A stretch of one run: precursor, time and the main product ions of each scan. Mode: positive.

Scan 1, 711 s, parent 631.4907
strong (>30%): 319.2301 631.4906
medium (5-30%): 157.1252 178.8964 215.1094 313.2243 320.2332 349.2519 355.0599 375.2451 474.3149 501.5397 521.3323 557.4857 576.4851 586.5414 614.5302 628.0815

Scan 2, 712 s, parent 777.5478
strong (>30%): 775.5356 777.5469
medium (5-30%): 87.0486 118.0933 146.9837 198.0899 247.1329 247.1548 268.0968 269.0840 467.4347 597.4726 597.5115 611.4695 619.5129 722.4518 728.6565 774.6270

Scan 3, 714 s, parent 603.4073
strong (>30%): 603.4120
medium (5-30%): 121.0956 137.1271 175.0335 205.0212 243.2923 284.2697 323.2713 345.1599 379.2134 400.9976 445.4467 471.8511 474.3156 518.5734 542.4258 561.4416 601.5505

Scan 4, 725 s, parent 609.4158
strong (>30%): 609.4127
medium (5-30%): 87.0411 90.9774 115.0844 158.9696 190.9813 265.1823 283.2711 311.2785 334.3505 368.9856 381.7095 447.0078 493.3822 496.9253 531.0266 565.6542 607.3276

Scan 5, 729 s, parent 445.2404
strong (>30%): 445.2388
medium (5-30%): 115.0010 196.1335 221.1131 223.1306 255.1246 267.1018 271.1619 295.2251 299.1453 302.1474 341.1932 343.2232 394.4321 399.2411 443.2921 443.3340 443.4512

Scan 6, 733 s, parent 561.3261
strong (>30%): 559.3809 559.5159 561.3242
medium (5-30%): 107.9728 151.1461 183.0658 205.9899 245.2245 307.3077 333.1926 339.0821 357.1577 457.2772 474.2677 493.2418 513.5156 515.3184 535.3790

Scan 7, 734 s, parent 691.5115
strong (>30%): 689.4923 691.5104
medium (5-30%): 90.9774 109.1013 131.0344 293.2066 341.1236 393.2448 450.2585 467.2722 538.5901 577.3727 579.3925 580.3891 620.5278 631.0418 689.0309 689.4351

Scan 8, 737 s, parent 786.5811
strong (>30%): 184.0727 786.5870
medium (5-30%): 87.0451 99.0812 120.9639 146.9811 194.9946 203.1319 206.8917 280.0879 313.2732 363.2799 375.1813 376.1754 448.9044 631.8976 643.5487 668.5572

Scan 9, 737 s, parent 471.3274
strong (>30%): 471.3264
medium (5-30%): 121.0055 134.9979 138.0662 140.9022 148.9371 190.0262 202.0765 212.2354 227.0938 235.1350 273.1058 301.6908 379.8004 383.1160 388.1203 468.3581 469.3051

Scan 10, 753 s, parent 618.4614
strong (>30%): 560.5022 561.5037 615.5754
medium (5-30%): 132.9876 253.1479 289.9489 334.1628 477.9858 503.4044 509.8563 540.0150 559.5102 560.5922 562.2056 562.5143 583.3707 616.1600 616.5776

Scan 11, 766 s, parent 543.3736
strong (>30%): 540.3966 541.3976
medium (5-30%): 101.0580 210.0840 252.2814 256.2658 256.2881 264.2689 266.2854 284.2923 298.2831 313.2811 513.1729 514.1550 521.0109 522.5139 540.5474 541.5330

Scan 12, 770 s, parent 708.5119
strong (>30%): 495.2648 496.2720 551.3291 552.3298 607.3907 608.3915 663.4572 664.4547
medium (5-30%): 166.1008 184.0730 497.2717 553.4481 609.3922 644.9077 647.4848 705.4796 705.5216 708.5181

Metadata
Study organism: Homo sapiens
Mass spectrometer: maXis
Preparation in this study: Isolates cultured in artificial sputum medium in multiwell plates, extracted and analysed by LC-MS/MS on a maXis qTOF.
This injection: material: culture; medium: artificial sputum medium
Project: CF Strains ASM Media
Accession: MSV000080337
